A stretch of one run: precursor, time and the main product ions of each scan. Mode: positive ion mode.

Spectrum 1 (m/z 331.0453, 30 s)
[81.9988,2]
[98.9851,2]
[109.9902,5]
[118.9932,2]
[122.9971,3]
[124.0053,8]
[125.9867,4]
[128.0002,3]
[135.0278,5]
[137.0387,2]
[150.0248,3]
[163.0543,3]
[165.0342,3]
[170.0061,2]
[172.0185,2]
[181.0662,8]
[191.0152,2]
[195.0388,2]
[195.0585,2]
[207.0441,11]
[209.2015,4]
[225.0530,26]
[227.1157,3]
[232.9885,5]
[233.0380,3]
[243.0706,9]
[251.0313,23]
[269.0422,15]
[270.9460,31]
[271.0154,7]
[273.1022,3]
[278.2239,4]
[287.0540,31]
[296.2367,3]
[314.2366,3]
[331.0424,100]

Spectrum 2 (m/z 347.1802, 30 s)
[59.0615,8]
[115.1258,7]
[116.1248,6]
[123.0903,1]
[124.9662,4]
[126.9803,1]
[128.9995,8]
[142.0030,3]
[155.0813,1]
[172.9841,1]
[195.0162,2]
[199.0257,6]
[214.0509,9]
[215.0546,6]
[217.0970,2]
[241.1020,5]
[249.0346,4]
[259.0534,1]
[284.0126,1]
[285.0131,11]
[285.0238,7]
[287.2219,6]
[289.1159,14]
[302.0296,11]
[303.0186,6]
[303.0391,18]
[317.0989,3]
[329.2028,3]
[330.2228,6]
[347.1821,100]

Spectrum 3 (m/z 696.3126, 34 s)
[310.1422,100]
[696.3054,65]

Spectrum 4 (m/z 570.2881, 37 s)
[116.9685,13]
[195.0364,100]
[570.2843,93]

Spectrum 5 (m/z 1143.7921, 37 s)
[376.2590,55]
[393.2856,100]
[751.5101,30]
[768.5355,76]
[1143.7885,17]

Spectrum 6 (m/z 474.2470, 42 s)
[59.0626,73]
[60.0657,8]
[414.2057,100]
[457.2289,10]

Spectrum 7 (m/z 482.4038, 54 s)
[133.0852,7]
[133.1006,5]
[177.1144,9]
[195.0373,12]
[205.1574,5]
[279.2331,15]
[283.1756,30]
[315.2360,13]
[331.2640,4]
[345.2662,6]
[383.3258,8]
[387.3190,15]
[393.3081,10]
[401.3432,37]
[405.3352,4]
[411.3250,52]
[419.3559,5]
[419.3712,6]
[429.3364,100]
[447.3453,94]
[465.3578,100]
[482.4000,63]

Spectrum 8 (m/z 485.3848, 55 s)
[223.0660,5]
[229.1823,5]
[263.2418,5]
[279.2377,4]
[290.2639,4]
[292.2354,6]
[332.2686,12]
[372.3175,6]
[390.3287,5]
[390.3455,10]
[396.3307,8]
[404.3402,12]
[404.3624,45]
[414.3451,41]
[431.3547,19]
[432.3501,100]
[449.3698,6]
[450.3554,19]
[450.3770,28]
[467.2847,9]
[467.3570,23]
[467.3810,10]
[468.3770,71]

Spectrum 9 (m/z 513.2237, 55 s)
[59.0634,14]
[318.0880,100]
[455.1711,92]
[513.2256,29]

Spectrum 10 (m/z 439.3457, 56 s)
[83.0865,6]
[179.1458,12]
[195.0323,5]
[239.0288,14]
[239.1528,18]
[256.9710,7]
[258.9636,15]
[274.9818,15]
[403.3182,57]
[421.3271,100]
[421.3565,5]
[422.2203,5]
[422.3421,5]

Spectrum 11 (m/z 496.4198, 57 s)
[59.0577,5]
[133.0872,16]
[220.1728,6]
[239.1477,9]
[241.2372,21]
[283.1721,30]
[301.2893,14]
[302.3000,29]
[322.2150,11]
[322.2339,7]
[415.3306,8]
[415.3623,20]
[443.3349,12]
[443.3439,21]
[461.3002,8]
[461.3639,25]
[479.3658,13]
[479.4054,6]
[496.4175,100]

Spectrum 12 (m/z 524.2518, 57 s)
[331.1290,14]
[377.0898,6]
[387.1930,8]
[395.0992,21]
[433.1520,8]
[451.1628,100]
[507.2262,7]
[524.2586,10]

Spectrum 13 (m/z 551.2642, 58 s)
[59.0614,10]
[245.1587,1]
[282.0656,1]
[423.1764,1]
[451.1654,1]
[490.9282,1]
[491.2285,1]
[491.3004,11]
[495.2044,1]
[498.3627,2]
[509.3189,1]
[516.3904,5]
[534.3881,4]
[551.2631,100]

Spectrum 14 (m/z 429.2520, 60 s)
[59.0620,34]
[87.0956,3]
[116.9683,4]
[195.0325,8]
[266.9842,4]
[268.2670,11]
[327.2238,6]
[369.0040,2]
[371.0476,11]
[371.0660,3]
[399.0482,5]
[411.3292,5]
[412.2844,7]
[429.2483,100]

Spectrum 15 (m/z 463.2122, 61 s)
[59.0622,28]
[342.0305,1]
[376.2617,4]
[381.1147,6]
[384.9730,2]
[427.3236,2]
[430.0889,3]
[445.3355,4]
[446.1208,2]
[463.2111,100]

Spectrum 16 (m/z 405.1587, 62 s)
[59.0626,11]
[175.0180,14]
[222.8867,5]
[241.0129,7]
[293.0308,19]
[302.0269,11]
[347.1719,6]
[349.0931,100]
[388.1804,9]

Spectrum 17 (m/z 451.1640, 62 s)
[59.0638,17]
[117.0094,4]
[165.0255,12]
[175.0141,23]
[215.1816,6]
[231.0781,4]
[256.9607,5]
[263.1295,6]
[275.0652,14]
[304.8616,7]
[321.0264,3]
[321.0453,5]
[331.1328,51]
[377.0854,23]
[387.1932,8]
[387.3238,8]
[390.9725,45]
[391.3464,6]
[395.1070,52]
[398.3307,14]
[415.3130,4]
[415.3533,25]
[433.1524,21]
[433.3281,14]
[434.1503,8]
[451.1607,100]

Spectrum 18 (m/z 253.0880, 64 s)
[59.0628,41]
[116.9682,70]
[134.9783,4]
[195.0356,100]
[253.0909,8]

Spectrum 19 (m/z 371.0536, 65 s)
[59.0625,76]
[116.9670,33]
[129.0536,4]
[175.0151,62]
[195.0338,73]
[232.9847,11]
[259.0658,29]
[259.0736,10]
[268.2620,100]
[268.9434,9]
[279.0940,9]
[293.0021,16]
[298.1436,20]
[315.1318,96]
[329.2018,23]
[352.8293,11]
[371.0521,35]

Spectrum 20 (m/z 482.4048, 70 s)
[89.0611,10]
[119.0839,4]
[133.0856,15]
[145.1031,8]
[149.0937,3]
[161.0944,8]
[177.1078,6]
[184.0726,26]
[187.1484,3]
[195.1171,3]
[205.1536,4]
[223.0762,5]
[245.2291,10]
[279.2264,15]
[281.0565,11]
[281.2469,12]
[283.1711,51]
[283.2024,4]
[299.1846,4]
[305.2226,4]
[315.2289,5]
[329.2498,4]
[383.3410,5]
[387.3254,8]
[401.3443,14]
[401.3623,6]
[411.3136,9]
[411.3432,5]
[419.3508,13]
[429.0837,5]
[429.3352,46]
[447.3216,7]
[447.3462,54]
[465.3560,35]
[465.3864,18]
[482.4008,100]

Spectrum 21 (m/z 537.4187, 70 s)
[73.0490,6]
[149.1342,15]
[164.1486,10]
[184.0715,7]
[195.0351,25]
[223.1669,8]
[259.0697,37]
[281.0398,4]
[281.0540,8]
[343.2285,14]
[372.9491,28]
[391.3421,10]
[405.3043,10]
[466.3682,16]
[466.3956,5]
[477.3003,17]
[479.2093,11]
[484.3734,11]
[501.3761,25]
[501.4007,100]
[502.4007,49]
[502.4111,50]
[504.1208,43]
[519.4028,69]

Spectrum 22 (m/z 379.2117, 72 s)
[59.0638,9]
[83.0837,5]
[100.1116,33]
[101.0590,12]
[101.1115,12]
[113.1345,34]
[149.0233,100]
[196.9434,17]
[214.9589,69]
[256.9631,19]
[256.9812,6]
[257.0050,26]
[258.9488,64]
[276.9525,20]
[296.9603,7]
[319.0976,14]

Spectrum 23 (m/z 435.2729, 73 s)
[59.0652,5]
[193.0118,85]
[195.0320,9]
[211.0224,11]
[305.1400,100]
[314.9914,7]
[323.1505,16]
[375.0282,13]
[417.3263,12]
[435.2738,37]

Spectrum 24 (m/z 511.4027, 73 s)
[59.0622,12]
[59.0673,10]
[232.9866,22]
[279.2354,5]
[306.8821,6]
[349.3332,6]
[372.8857,18]
[374.3070,6]
[390.9647,62]
[390.9867,19]
[405.3616,13]
[408.9755,13]
[440.3528,54]
[451.2823,34]
[458.3495,14]
[458.3699,20]
[458.3895,34]
[476.3822,100]
[493.3717,21]
[493.3840,48]
[493.4057,18]
[494.3852,71]

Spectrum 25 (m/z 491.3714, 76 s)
[59.0630,3]
[131.0837,3]
[161.1278,2]
[184.0709,4]
[195.0365,6]
[195.1362,2]
[233.1466,3]
[263.2034,2]
[377.2696,6]
[379.1678,6]
[387.2565,19]
[387.2767,3]
[405.2691,9]
[427.3527,5]
[431.1833,7]
[431.2639,18]
[435.2297,4]
[437.3507,15]
[455.3550,7]
[473.3565,38]
[474.2866,4]
[491.3679,100]

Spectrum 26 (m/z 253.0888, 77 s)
[59.0629,41]
[116.9684,59]
[134.9784,5]
[195.0365,100]
[253.0883,11]

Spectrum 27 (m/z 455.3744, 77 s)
[59.0633,24]
[83.0866,11]
[121.0986,13]
[135.0795,13]
[149.0940,14]
[189.1676,11]
[219.0906,6]
[245.2318,18]
[261.2502,50]
[318.0871,69]
[319.2701,31]
[377.3415,23]
[383.3307,8]
[395.1463,31]
[401.3353,46]
[401.3453,35]
[419.3284,24]
[419.3481,100]
[455.3685,90]

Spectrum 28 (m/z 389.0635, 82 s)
[116.9677,24]
[195.0360,100]
[207.0341,5]
[371.0561,19]

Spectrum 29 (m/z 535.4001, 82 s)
[184.0688,8]
[195.0394,6]
[339.2503,55]
[357.2518,3]
[363.2899,3]
[407.2836,3]
[414.9484,9]
[475.2928,3]
[482.3759,4]
[499.3512,4]
[500.3736,10]
[517.3934,5]
[535.3965,100]

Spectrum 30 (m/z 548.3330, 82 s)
[125.0041,3]
[184.0731,49]
[407.2594,4]
[425.2627,3]
[487.2154,8]
[487.2312,7]
[505.2343,45]
[531.3500,6]
[546.6102,3]
[548.3350,100]

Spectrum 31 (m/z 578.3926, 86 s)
[184.0736,12]
[502.3290,6]
[520.3404,100]
[578.3929,10]

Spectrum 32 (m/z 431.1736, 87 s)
[59.0630,1]
[83.0486,2]
[116.9687,5]
[134.9755,2]
[147.1189,4]
[195.0339,17]
[215.1466,1]
[223.0523,8]
[237.0846,25]
[243.0169,4]
[243.1731,1]
[271.2053,2]
[279.1137,2]
[281.1269,1]
[319.0446,3]
[335.1809,3]
[375.1111,10]
[387.2538,1]
[413.3108,2]
[413.3412,2]
[431.1754,100]

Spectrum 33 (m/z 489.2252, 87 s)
[59.0623,41]
[195.0386,7]
[237.0824,18]
[267.1621,2]
[360.2045,4]
[392.3536,8]
[418.3770,2]
[436.3664,2]
[436.3914,7]
[471.3300,11]
[472.3179,2]
[472.3378,3]
[489.2308,100]

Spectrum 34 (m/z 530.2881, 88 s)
[100.1127,4]
[103.0426,5]
[189.1677,4]
[197.1553,4]
[225.1817,4]
[225.1979,5]
[263.2404,9]
[279.2376,4]
[281.2478,23]
[299.2587,8]
[317.2690,8]
[389.2708,83]
[410.1872,4]
[471.2466,9]
[477.3943,7]
[477.4147,4]
[479.1944,6]
[495.4072,7]
[513.4168,17]
[518.3206,7]
[530.2938,100]

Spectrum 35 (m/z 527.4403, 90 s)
[59.0631,32]
[133.0861,2]
[219.1718,2]
[327.2044,3]
[328.2093,3]
[386.2789,5]
[467.1990,2]
[468.2719,2]
[469.3315,1]
[509.2940,2]
[510.4031,4]
[527.4412,100]

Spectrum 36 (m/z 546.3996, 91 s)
[89.0606,2]
[104.1087,2]
[121.0648,2]
[133.0861,4]
[165.0909,2]
[177.1138,2]
[184.0738,22]
[209.1177,2]
[247.2059,4]
[291.2335,7]
[335.2595,2]
[403.2343,7]
[528.3449,4]
[529.3743,36]
[546.3959,100]

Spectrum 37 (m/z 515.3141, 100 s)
[86.0984,2]
[104.1072,11]
[162.9471,3]
[184.0750,1]
[192.9581,1]
[222.9693,1]
[236.9781,1]
[237.0830,1]
[240.0951,1]
[281.2571,1]
[286.9389,1]
[295.1936,1]
[313.2739,4]
[316.9646,1]
[350.1739,1]
[419.1750,1]
[419.2552,3]
[431.1898,3]
[449.2138,2]
[475.2036,2]
[476.7654,1]
[478.2660,5]
[478.3311,15]
[480.4056,1]
[485.7750,5]
[496.3336,1]
[496.3587,1]
[515.3148,100]

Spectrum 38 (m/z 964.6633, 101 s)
[459.2491,10]
[496.3395,11]
[518.3220,100]
[964.6620,12]

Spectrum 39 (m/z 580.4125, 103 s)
[184.0737,52]
[504.3445,4]
[522.3555,100]
[580.4059,11]

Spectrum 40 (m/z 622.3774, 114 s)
[124.9972,5]
[184.0742,100]
[319.2012,9]
[320.1969,10]
[321.2182,9]
[339.2531,5]
[428.0202,5]
[522.3616,8]
[523.3623,27]
[544.3817,5]
[560.3041,55]
[562.3947,7]
[564.4369,29]
[587.4227,4]
[620.3969,5]

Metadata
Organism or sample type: Homo sapiens
Material: fasted plasma
Clinical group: bipolar disorder (type I)
Method: positive mode QTOF
Dataset: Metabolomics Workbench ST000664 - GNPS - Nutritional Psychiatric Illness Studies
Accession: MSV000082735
